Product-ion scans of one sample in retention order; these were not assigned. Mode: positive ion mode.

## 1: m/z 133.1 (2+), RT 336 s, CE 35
(236.1 3),(235.2 28),(149.0 5),(145.0 4),(144.1 65),(143.1 27),(126.0 3),(125.1 3),(124.1 100),(123.1 98),(122.1 38),(118.1 14),(113.0 29),(111.9 8),(101.3 3),(100.1 3),(99.0 3),(81.1 28)

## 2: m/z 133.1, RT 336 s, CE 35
(117.1 7),(89.0 100)

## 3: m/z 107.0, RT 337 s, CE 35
(89.0 25),(61.0 100)

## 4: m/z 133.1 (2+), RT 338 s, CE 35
(236.1 2),(235.2 32),(149.2 3),(145.1 4),(144.1 65),(143.1 26),(126.1 4),(125.3 3),(124.1 90),(123.1 100),(122.1 36),(118.1 11),(113.1 21),(112.1 8),(100.1 3),(98.9 2),(87.1 3),(81.0 24)

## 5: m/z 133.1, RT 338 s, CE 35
(117.0 9),(89.1 100)

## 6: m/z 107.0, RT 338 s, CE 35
(89.0 24),(61.0 100)

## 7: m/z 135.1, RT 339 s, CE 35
(117.1 8),(116.4 1),(89.0 100)

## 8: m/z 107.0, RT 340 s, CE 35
(89.1 26),(61.0 100)

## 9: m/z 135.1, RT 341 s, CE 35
(117.1 12),(116.5 2),(89.1 100)

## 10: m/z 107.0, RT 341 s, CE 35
(89.0 24),(61.0 100)

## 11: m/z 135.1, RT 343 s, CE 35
(117.0 51),(89.0 100),(75.0 1)

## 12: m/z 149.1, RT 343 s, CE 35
(131.1 100),(103.1 2)

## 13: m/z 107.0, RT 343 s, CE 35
(89.0 24),(61.1 100)

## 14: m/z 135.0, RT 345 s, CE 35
(117.0 100),(89.0 72),(75.1 2)

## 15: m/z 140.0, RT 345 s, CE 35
(99.0 100)

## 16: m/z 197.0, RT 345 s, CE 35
(179.1 1),(139.1 2),(99.0 100)

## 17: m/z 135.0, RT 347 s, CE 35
(117.1 100),(89.0 57),(75.1 1)

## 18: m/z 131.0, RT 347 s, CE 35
(103.1 5),(85.2 100)

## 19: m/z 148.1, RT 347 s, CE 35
(131.1 92),(130.1 100),(102.1 4)

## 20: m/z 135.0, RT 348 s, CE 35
(117.0 100),(89.0 52),(75.0 2)

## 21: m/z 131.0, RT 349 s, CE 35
(103.0 6),(85.0 100)

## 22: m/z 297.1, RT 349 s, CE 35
(281.0 40),(279.1 22),(261.2 3),(250.8 5),(238.2 3),(237.1 33),(149.2 100),(131.2 3),(105.1 46),(104.1 4)

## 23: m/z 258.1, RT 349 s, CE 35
(104.1 100)

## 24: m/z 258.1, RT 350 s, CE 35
(104.1 100)

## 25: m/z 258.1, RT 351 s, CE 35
(105.1 100)

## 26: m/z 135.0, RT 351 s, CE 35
(117.0 100),(89.0 53),(75.1 2)

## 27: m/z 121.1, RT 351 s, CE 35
(103.0 100),(75.0 95)

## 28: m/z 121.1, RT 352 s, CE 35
(103.0 100),(75.0 97),(57.1 1)

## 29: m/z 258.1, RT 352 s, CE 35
(104.2 100)

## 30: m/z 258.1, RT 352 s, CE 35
(105.1 100),(104.2 5)

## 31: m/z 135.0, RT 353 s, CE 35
(117.0 100),(107.1 2),(89.1 56),(75.1 2)

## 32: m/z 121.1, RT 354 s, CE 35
(103.1 100),(75.1 89)

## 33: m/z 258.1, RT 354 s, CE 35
(104.1 100)

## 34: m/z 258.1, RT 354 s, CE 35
(105.1 100),(104.1 4)

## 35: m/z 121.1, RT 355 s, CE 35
(103.1 100),(75.0 93)

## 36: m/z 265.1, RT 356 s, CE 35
(247.1 4),(144.0 6),(135.0 100),(122.1 11),(89.0 7)

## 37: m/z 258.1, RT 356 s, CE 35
(104.1 100)

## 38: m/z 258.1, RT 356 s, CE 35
(105.1 100),(104.4 10)

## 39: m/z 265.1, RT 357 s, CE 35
(247.1 3),(144.2 3),(135.0 100),(122.1 5),(89.0 7)

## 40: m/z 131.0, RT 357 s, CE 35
(103.0 2),(85.1 100)

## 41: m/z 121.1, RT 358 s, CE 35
(103.1 100),(75.1 91),(57.2 1)

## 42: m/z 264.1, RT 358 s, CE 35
(247.2 1),(246.1 5),(135.1 47),(134.0 100),(89.0 3),(88.0 7)

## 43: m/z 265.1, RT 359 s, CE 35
(247.1 4),(144.1 2),(135.1 100),(122.2 3),(89.0 6)

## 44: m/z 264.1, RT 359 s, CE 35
(247.1 2),(246.1 4),(135.0 45),(134.1 100),(89.1 3),(88.1 7)

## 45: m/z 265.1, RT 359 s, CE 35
(248.1 8),(230.1 1),(202.2 1),(145.2 2),(144.2 2),(136.1 80),(135.1 100),(134.1 2),(123.1 3),(122.1 4),(90.0 4),(89.0 8)

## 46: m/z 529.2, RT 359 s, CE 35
(266.2 1),(265.1 100)

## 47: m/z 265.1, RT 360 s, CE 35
(247.2 4),(201.1 1),(144.2 1),(136.1 4),(135.1 100),(134.1 11),(122.2 3),(89.1 7)

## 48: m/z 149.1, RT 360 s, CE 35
(131.1 100),(103.1 18),(85.1 3)

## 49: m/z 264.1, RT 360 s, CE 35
(247.2 1),(246.1 5),(228.1 1),(135.1 47),(134.0 100),(89.1 3),(88.1 6)

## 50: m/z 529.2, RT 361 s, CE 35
(266.1 1),(265.1 100),(264.3 2)

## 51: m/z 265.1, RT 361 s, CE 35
(248.1 8),(230.0 1),(220.0 1),(145.1 1),(144.1 2),(136.0 82),(135.1 100),(134.2 2),(123.2 3),(122.2 4),(90.1 4),(89.1 8)

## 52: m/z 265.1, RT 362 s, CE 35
(247.1 4),(144.1 1),(136.1 4),(135.0 100),(134.2 12),(122.2 2),(89.0 7)

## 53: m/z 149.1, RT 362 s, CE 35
(131.0 100),(103.0 21),(85.0 3)

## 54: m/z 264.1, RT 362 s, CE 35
(247.2 2),(246.1 4),(228.1 1),(135.1 47),(134.0 100),(89.1 3),(88.0 7)

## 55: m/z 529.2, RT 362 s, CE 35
(266.2 1),(265.1 100),(247.2 1)

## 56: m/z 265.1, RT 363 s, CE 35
(248.1 7),(230.1 1),(220.0 1),(202.2 2),(145.0 2),(144.1 1),(136.1 78),(135.1 100),(134.2 2),(123.1 3),(122.1 3),(90.1 4),(89.1 9)

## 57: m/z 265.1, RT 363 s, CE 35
(247.1 4),(144.2 1),(136.1 3),(135.0 100),(134.1 9),(122.2 3),(117.0 1),(89.1 7)

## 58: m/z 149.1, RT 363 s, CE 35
(131.0 100),(103.1 21),(85.1 2)

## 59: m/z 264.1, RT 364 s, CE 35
(247.1 2),(246.1 5),(135.1 46),(134.1 100),(117.1 1),(89.1 3),(88.0 6)

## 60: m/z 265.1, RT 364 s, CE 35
(248.2 8),(230.1 1),(220.0 2),(202.2 1),(145.0 2),(144.1 2),(136.1 81),(135.0 100),(123.1 4),(122.2 4),(117.0 2),(90.1 4),(89.0 7)

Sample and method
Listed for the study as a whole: Physcomitrium patens, blank sample
Mass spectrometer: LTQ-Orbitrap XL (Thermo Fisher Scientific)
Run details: tissue: gametophore; treatment: 15N treatment; organism: Physcomitrium patens; strain: Gransden
Title: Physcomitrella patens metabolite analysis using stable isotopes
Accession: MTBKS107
